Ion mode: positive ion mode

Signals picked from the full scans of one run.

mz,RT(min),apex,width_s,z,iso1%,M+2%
267.648,6.32,2.8e5,3,2,21,-
496.567,6.32,1.2e5,3,1,19,-
580.292,6.32,9.5e4,3,-,-,-
496.744,6.32,4.3e4,3,1,10,-
515.314,6.32,3.9e4,2,2,54,-
309.625,6.32,3.4e4,3,2,29,-
534.293,6.32,2.3e4,2,1,25,9
496.859,6.32,1.9e4,2,1,29,-
459.248,6.32,1.8e4,3,1,20,-
620.435,6.32,4.5e5,3,1,27,4
276.654,6.32,3.0e4,3,2,28,-
625.392,6.33,6.4e4,4,1,27,4
576.409,6.34,5.2e5,4,1,25,4
576.655,6.34,2.0e4,3,-,-,-
559.384,6.34,1.8e4,4,-,-,-
581.367,6.34,8.9e4,3,1,27,4
522.355,6.35,5.8e4,3,1,20,-
532.387,6.35,4.8e5,4,1,23,3
537.341,6.36,1.3e5,3,1,24,4
515.359,6.36,2.3e4,3,-,-,-
532.618,6.36,1.7e4,3,-,-,-
118.065,6.36,1.5e4,177,-,-,-
493.313,6.37,2.0e5,4,1,23,3
488.357,6.37,3.0e5,4,1,22,3
421.233,6.37,5.3e4,3,1,15,-
471.330,6.37,3.0e4,4,-,-,-
449.289,6.38,2.3e5,4,1,19,3
444.332,6.38,1.5e5,4,1,20,3
427.306,6.38,4.0e4,4,-,-,-
405.261,6.38,2.6e5,4,1,18,2
361.235,6.38,1.8e5,4,1,16,2
383.278,6.38,2.7e4,4,-,-,-
332.332,6.39,2.3e4,3,1,22,-
317.209,6.39,2.2e4,4,1,18,5
400.341,6.39,2.1e5,3,1,19,-
480.310,6.45,2.2e5,3,1,17,2
502.289,6.45,2.0e4,3,1,21,-
259.631,6.45,1.9e4,3,-,-,-
518.257,6.45,1.7e4,4,1,20,-
522.355,6.47,9.0e5,3,1,21,3
544.337,6.47,1.3e5,3,1,21,3
280.657,6.47,1.0e5,3,2,25,-
522.589,6.47,4.4e4,3,1,5,-
606.307,6.47,3.1e4,3,1,27,6
438.297,6.48,4.9e5,4,1,18,2
104.107,6.48,8.8e4,5,1,4,-
460.281,6.48,3.3e4,4,1,18,-
238.627,6.48,2.6e4,4,2,24,-
438.512,6.48,2.1e4,3,-,-,-
476.245,6.48,2.2e4,4,-,-,-
482.361,6.49,1.5e4,4,1,22,-
426.359,6.49,1.6e5,3,1,20,-
214.920,6.51,8.5e5,1,1,4,-
84.960,6.51,6.9e5,1,-,-,-
344.879,6.51,1.6e5,2,-,-,-
232.930,6.51,9.8e4,1,-,-,-
279.097,6.51,5.0e4,2,-,-,-
218.913,6.51,3.7e4,3,-,-,-
298.045,6.51,2.9e4,2,-,-,-
383.206,6.55,2.0e5,3,1,15,2
411.094,6.56,1.9e4,3,1,32,20
452.373,6.61,1.8e4,3,1,25,6
464.315,6.62,1.4e5,4,1,19,3
565.243,6.62,1.5e4,5,1,25,8
548.371,6.64,3.1e4,3,1,24,5
358.367,6.66,1.3e5,3,1,19,-
609.267,6.67,1.9e4,8,1,25,10
510.354,6.68,2.5e4,3,1,21,-
653.295,6.70,6.6e4,7,1,25,8
327.251,6.71,2.4e5,3,1,14,1
283.223,6.71,4.7e4,3,1,14,-
371.276,6.71,4.4e4,3,1,17,2
349.295,6.71,2.1e4,3,-,-,-
305.268,6.71,1.7e4,3,1,18,-
697.318,6.72,5.8e4,7,1,28,9
741.345,6.72,2.6e4,6,1,29,10
590.425,6.76,1.5e4,5,1,29,6
419.276,6.83,1.7e4,4,1,22,-
375.249,6.84,1.8e4,5,1,18,-
428.373,6.88,1.9e5,3,1,21,5
482.322,6.89,1.9e4,3,1,24,3
524.370,6.91,7.3e4,3,1,23,3
454.389,6.94,3.7e4,3,1,26,5
214.920,7.01,8.6e5,1,1,4,-
84.960,7.01,6.6e5,1,-,-,-
298.045,7.01,2.7e4,2,-,-,-
425.215,7.02,1.6e5,3,1,16,-
482.326,7.03,7.9e5,3,1,18,2
504.305,7.03,8.7e4,4,1,20,-
464.313,7.03,4.7e4,4,1,19,4
341.304,7.03,3.5e4,4,1,19,-
260.638,7.03,3.5e4,3,2,31,-
482.546,7.03,3.5e4,3,1,3,-
520.271,7.03,3.2e4,3,1,20,-
546.353,7.05,4.7e5,3,1,19,3
562.326,7.05,2.0e4,3,1,29,12
487.279,7.05,1.5e4,3,-,-,-
546.593,7.05,1.5e4,2,-,-,-
524.372,7.06,2.1e6,3,1,21,3
281.662,7.06,1.1e5,3,2,26,-
524.602,7.06,8.5e4,3,1,15,-
608.323,7.06,4.3e4,3,1,27,6
524.785,7.06,3.0e4,3,1,6,-
543.344,7.06,1.5e4,3,2,58,-
104.106,7.06,1.1e5,5,1,4,-
290.669,7.06,1.7e4,3,2,30,-
550.387,7.15,2.1e4,3,1,27,6
466.328,7.23,3.2e5,3,1,19,3
488.310,7.23,2.5e4,1,1,25,-
485.112,7.27,2.7e4,3,1,37,24
456.404,7.28,1.8e4,3,1,25,-
340.393,7.36,2.0e4,3,1,23,-
367.193,7.46,1.9e4,3,1,20,-
329.246,7.47,4.6e4,3,1,20,2
214.920,7.51,7.9e5,1,-,-,-
84.960,7.51,5.8e5,1,-,-,-
385.172,7.51,5.8e4,2,-,-,-
735.398,7.56,7.8e5,3,1,40,12
735.670,7.56,2.8e4,3,1,5,-
368.198,7.56,2.1e4,3,2,45,-
719.426,7.56,3.4e6,4,1,54,11
714.469,7.56,3.7e5,3,1,35,6
473.193,7.56,2.7e5,2,1,20,3
719.696,7.56,2.1e5,3,1,28,4
307.128,7.56,8.0e4,3,1,13,2
719.910,7.56,7.7e4,3,1,26,-
720.043,7.56,4.8e4,3,1,56,-
721.190,7.56,1.6e4,2,-,-,-
455.181,7.56,1.5e4,3,1,25,-
742.501,7.57,5.0e5,2,1,34,6
717.409,7.58,1.0e6,3,1,38,-
740.485,7.58,5.7e4,3,1,36,-
259.170,7.58,5.1e4,2,1,16,-
717.678,7.58,4.0e4,2,1,13,-
269.227,7.58,1.6e4,3,-,-,-
305.248,7.59,5.5e5,3,1,16,1
361.165,7.59,9.0e4,3,1,17,32
733.380,7.59,8.9e4,3,1,36,-
343.194,7.59,7.6e4,3,1,17,2
287.236,7.59,4.9e4,3,1,18,-
349.211,7.59,3.3e4,3,1,18,-
118.064,7.59,1.5e4,6,-,-,-
270.279,7.59,3.8e4,3,1,17,-
715.393,7.61,4.1e4,2,1,41,-
282.277,7.62,2.2e4,4,1,18,-
368.426,7.66,2.0e5,3,1,21,2
263.237,7.69,2.8e4,3,1,17,-
337.167,7.69,3.6e4,3,1,18,37
282.222,7.80,1.5e4,3,1,21,-
361.234,7.80,1.9e4,51,-,-,-
98.961,7.85,1.8e4,93,-,-,-
512.503,7.85,2.7e4,3,1,32,7
559.131,7.88,1.9e4,3,1,43,29
141.983,7.89,4.3e4,86,-,-,-
90.507,7.89,3.9e4,72,-,-,-
140.996,7.89,1.5e4,101,-,-,-
139.987,7.90,1.3e5,85,-,-,-
488.357,7.90,3.5e4,82,-,-,-
473.264,7.94,2.0e4,18,1,21,-
184.984,7.94,1.9e4,36,1,8,-
125.987,8.01,2.8e4,1,-,-,-
284.297,8.01,1.6e4,2,-,-,-
675.542,8.02,1.1e5,9,1,33,6
697.525,8.02,1.0e5,10,1,34,-
780.551,8.02,3.1e4,32,-,-,-
406.328,8.03,1.8e5,5,1,19,2
338.342,8.03,8.0e4,4,1,19,2
734.568,8.07,1.7e4,55,1,34,-
786.599,8.08,3.0e4,51,1,37,-
760.585,8.08,6.0e4,52,-,-,-
788.615,8.08,4.0e4,48,1,39,-
704.522,8.08,1.8e4,21,1,36,-
802.534,8.09,1.7e4,23,1,38,-
730.537,8.09,4.9e4,19,-,-,-
537.339,8.09,2.7e4,70,-,-,-
540.534,8.09,2.0e4,4,1,33,6
854.565,8.09,1.7e4,18,-,-,-
625.391,8.09,1.5e4,51,1,33,7
196.171,8.10,2.0e5,84,1,11,-
756.551,8.10,1.1e5,21,-,-,-
752.522,8.10,5.8e4,16,1,34,10
810.596,8.10,4.7e4,28,1,37,15
761.586,8.10,2.1e4,53,1,19,-
581.366,8.10,2.1e4,60,1,30,6
726.505,8.10,1.6e4,17,1,32,-
731.540,8.11,1.6e4,19,-,-,-
757.554,8.12,3.7e4,22,-,-,-
725.552,8.12,1.6e4,22,-,-,-
782.566,8.14,2.0e5,19,-,-,-
723.539,8.14,6.1e4,8,1,39,-
701.555,8.14,5.4e4,9,1,38,-
703.572,8.14,1.7e4,48,-,-,-
778.534,8.14,7.5e4,16,1,37,-
198.185,8.14,6.2e4,113,-,-,-
828.550,8.14,4.9e4,19,1,43,-
804.549,8.15,1.2e5,14,1,38,-
832.582,8.15,2.4e4,23,-,-,-
806.564,8.17,6.2e4,21,1,36,-
310.309,8.21,2.9e4,12,1,19,4
473.299,8.23,4.6e4,3,1,21,4
